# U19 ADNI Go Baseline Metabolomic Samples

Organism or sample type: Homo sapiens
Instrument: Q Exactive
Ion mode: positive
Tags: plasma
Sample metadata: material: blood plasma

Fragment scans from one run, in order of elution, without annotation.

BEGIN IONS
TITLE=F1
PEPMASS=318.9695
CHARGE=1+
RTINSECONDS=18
80.9483 76
82.9454 23
118.8735 3
135.0029 46
138.9063 14
140.9033 7
190.0972 4
191.0399 13
203.0523 100
204.0555 5
END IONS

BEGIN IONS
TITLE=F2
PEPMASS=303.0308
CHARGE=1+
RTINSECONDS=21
80.9484 25
82.9453 11
90.9771 6
111.1169 5
135.0031 5
149.0185 5
176.0656 100
177.0688 12
184.9796 13
230.8680 5
END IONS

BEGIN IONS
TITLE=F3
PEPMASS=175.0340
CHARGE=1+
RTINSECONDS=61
88.9688 21
97.0079 19
106.9922 55
125.0025 90
128.9507 100
135.9452 33
146.9611 41
151.9373 20
158.0027 30
175.0339 38
END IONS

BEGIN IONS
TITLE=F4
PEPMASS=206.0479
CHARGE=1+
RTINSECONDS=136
79.0584 5
80.9483 7
84.9602 100
96.9482 5
102.9705 14
116.0530 15
125.9861 27
131.9260 6
143.9967 31
184.9686 7
END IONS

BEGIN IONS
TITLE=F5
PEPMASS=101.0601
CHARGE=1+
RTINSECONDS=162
56.9655 42
58.0659 18
59.0499 100
59.0611 35
60.0451 41
72.0814 15
74.0970 62
79.0184 29
88.0236 11
101.0600 52
END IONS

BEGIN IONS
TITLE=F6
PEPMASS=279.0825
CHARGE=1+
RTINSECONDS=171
71.9624 8
80.9483 74
82.9455 31
90.9771 44
149.0235 22
164.9206 15
202.9586 8
219.0566 100
220.0602 10
261.0729 43
END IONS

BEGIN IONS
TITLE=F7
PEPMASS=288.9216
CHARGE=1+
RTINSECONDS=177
76.9159 6
90.9771 100
100.0303 6
128.8960 6
164.9204 11
175.8791 6
207.0135 8
220.9343 34
236.8346 6
268.7270 6
END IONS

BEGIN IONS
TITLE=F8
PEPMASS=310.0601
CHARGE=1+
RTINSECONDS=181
80.9484 12
90.9771 12
111.0431 9
138.0534 12
164.9204 31
197.0808 12
212.0928 24
228.0876 15
229.0955 19
230.1033 100
END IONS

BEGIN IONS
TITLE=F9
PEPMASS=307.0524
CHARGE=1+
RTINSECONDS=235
52.9749 2
80.9484 5
90.9771 16
91.1142 3
169.9617 3
263.0626 18
264.0667 4
270.2608 3
303.6885 3
307.0525 100
END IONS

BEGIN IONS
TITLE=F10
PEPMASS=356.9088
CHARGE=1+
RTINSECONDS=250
80.9484 16
82.9454 9
90.8989 4
90.9771 100
164.9205 7
219.0206 4
220.9343 62
288.9214 26
294.2280 5
297.0009 5
END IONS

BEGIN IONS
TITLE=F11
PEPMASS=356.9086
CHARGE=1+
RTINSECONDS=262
80.9483 13
82.9454 8
90.9770 100
92.1154 6
96.9221 5
220.9342 54
228.1848 4
288.9214 19
301.6947 4
339.9360 5
END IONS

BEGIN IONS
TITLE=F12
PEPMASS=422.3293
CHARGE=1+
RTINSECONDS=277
80.9485 10
82.9455 10
90.9770 20
158.9643 7
218.9199 6
258.8952 5
280.8770 3
308.8695 3
324.3620 100
325.3652 26
END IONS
